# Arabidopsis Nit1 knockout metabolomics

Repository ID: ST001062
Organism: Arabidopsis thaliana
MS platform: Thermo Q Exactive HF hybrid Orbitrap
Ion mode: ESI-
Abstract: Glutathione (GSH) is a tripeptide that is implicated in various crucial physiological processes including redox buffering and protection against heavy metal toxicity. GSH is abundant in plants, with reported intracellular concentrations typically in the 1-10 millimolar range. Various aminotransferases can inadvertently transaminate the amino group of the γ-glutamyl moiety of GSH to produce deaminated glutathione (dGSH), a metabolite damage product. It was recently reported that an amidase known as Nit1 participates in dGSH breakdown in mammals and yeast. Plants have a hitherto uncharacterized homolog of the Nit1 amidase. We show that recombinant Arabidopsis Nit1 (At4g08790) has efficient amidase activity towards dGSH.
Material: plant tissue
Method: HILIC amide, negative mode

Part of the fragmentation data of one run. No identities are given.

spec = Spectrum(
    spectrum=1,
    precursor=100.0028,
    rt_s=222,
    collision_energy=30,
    ions=[
    (72.992,999)
]
)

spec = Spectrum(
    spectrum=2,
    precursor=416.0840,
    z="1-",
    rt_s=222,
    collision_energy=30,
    ions=[
    (61.987,999)
]
)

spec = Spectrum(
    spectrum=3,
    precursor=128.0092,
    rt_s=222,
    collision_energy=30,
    ions=[
    (128.010,999),
    (82.029,264),
    (84.044,71)
]
)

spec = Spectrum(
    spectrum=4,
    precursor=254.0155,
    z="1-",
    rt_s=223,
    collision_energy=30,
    ions=[
    (61.987,999),
    (173.009,20)
]
)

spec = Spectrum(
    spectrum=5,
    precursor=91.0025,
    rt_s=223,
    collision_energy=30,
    ions=[
    (70.046,999),
    (64.141,964),
    (65.532,919),
    (70.937,805),
    (61.359,795)
]
)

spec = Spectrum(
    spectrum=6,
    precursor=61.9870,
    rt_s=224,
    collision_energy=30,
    ions=[
    (61.987,999)
]
)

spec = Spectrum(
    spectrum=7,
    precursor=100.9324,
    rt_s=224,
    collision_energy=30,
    ions=[
    (100.932,999),
    (73.995,123),
    (72.992,93),
    (59.013,22),
    (73.028,20)
]
)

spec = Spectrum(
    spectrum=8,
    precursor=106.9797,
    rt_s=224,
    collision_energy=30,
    ions=[
    (106.980,999),
    (79.956,339),
    (80.964,84)
]
)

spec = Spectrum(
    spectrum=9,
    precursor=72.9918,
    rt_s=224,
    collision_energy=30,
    ions=[
    (72.992,999),
    (71.103,9),
    (65.043,7)
]
)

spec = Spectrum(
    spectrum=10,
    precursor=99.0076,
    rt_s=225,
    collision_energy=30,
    ions=[
    (71.013,999),
    (99.008,261),
    (63.055,63),
    (61.091,45)
]
)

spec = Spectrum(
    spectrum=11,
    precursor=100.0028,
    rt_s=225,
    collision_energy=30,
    ions=[
    (72.992,999)
]
)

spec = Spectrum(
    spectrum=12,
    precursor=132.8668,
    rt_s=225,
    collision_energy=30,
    ions=[
    (132.867,999),
    (71.013,17),
    (115.003,17),
    (95.120,9),
    (58.956,7)
]
)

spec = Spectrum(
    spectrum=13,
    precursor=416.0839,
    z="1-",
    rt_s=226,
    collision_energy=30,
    ions=[
    (61.987,999),
    (218.810,10)
]
)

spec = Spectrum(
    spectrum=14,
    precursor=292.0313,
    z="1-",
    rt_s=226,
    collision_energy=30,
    ions=[
    (72.992,999),
    (100.003,670),
    (277.553,33),
    (217.523,33),
    (137.977,31),
    (55.478,31),
    (54.633,30),
    (168.601,28),
    (225.675,27)
]
)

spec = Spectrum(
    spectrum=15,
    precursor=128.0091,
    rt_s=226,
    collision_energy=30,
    ions=[
    (128.010,999),
    (82.029,309)
]
)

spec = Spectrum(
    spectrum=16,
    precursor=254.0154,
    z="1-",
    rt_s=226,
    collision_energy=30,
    ions=[
    (61.987,999),
    (173.008,14)
]
)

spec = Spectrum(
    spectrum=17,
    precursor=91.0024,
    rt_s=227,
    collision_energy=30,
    ions=[
    (56.448,999)
]
)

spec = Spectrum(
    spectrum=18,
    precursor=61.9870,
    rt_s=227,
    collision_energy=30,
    ions=[
    (61.987,999)
]
)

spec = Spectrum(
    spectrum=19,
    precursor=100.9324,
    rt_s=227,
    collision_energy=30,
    ions=[
    (100.932,999),
    (73.995,103),
    (72.992,69),
    (73.028,23)
]
)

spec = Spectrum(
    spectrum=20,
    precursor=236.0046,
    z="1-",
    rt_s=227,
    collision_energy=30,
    ions=[
    (61.987,999),
    (173.008,49),
    (99.008,18),
    (142.998,15)
]
)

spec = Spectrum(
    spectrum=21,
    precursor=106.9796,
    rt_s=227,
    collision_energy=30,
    ions=[
    (106.980,999),
    (79.956,355),
    (80.964,87)
]
)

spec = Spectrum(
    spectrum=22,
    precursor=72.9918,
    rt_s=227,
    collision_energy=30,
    ions=[
    (72.992,999),
    (70.067,8)
]
)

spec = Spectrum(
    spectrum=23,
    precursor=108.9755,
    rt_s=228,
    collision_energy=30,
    ions=[
    (108.976,999),
    (81.952,353),
    (82.960,77),
    (81.961,47)
]
)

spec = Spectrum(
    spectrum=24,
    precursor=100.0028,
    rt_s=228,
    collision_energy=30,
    ions=[
    (72.992,999)
]
)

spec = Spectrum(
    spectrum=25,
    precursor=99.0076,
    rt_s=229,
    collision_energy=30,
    ions=[
    (71.013,999),
    (99.007,267),
    (60.967,46)
]
)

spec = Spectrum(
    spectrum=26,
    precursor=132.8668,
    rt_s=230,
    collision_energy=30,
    ions=[
    (132.867,999),
    (115.002,30),
    (71.012,9),
    (57.911,8)
]
)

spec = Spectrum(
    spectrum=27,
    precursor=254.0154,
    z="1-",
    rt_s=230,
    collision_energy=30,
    ions=[
    (61.987,999),
    (173.008,22)
]
)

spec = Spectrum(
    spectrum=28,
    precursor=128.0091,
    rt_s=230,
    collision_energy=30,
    ions=[
    (128.010,999),
    (82.029,239),
    (79.956,59)
]
)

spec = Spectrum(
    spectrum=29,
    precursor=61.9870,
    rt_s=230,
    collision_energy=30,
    ions=[
    (61.987,999)
]
)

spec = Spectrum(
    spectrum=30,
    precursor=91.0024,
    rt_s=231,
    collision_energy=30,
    ions=[
    (73.202,999),
    (65.285,748),
    (53.597,736),
    (74.498,727),
    (74.313,724),
    (61.761,719)
]
)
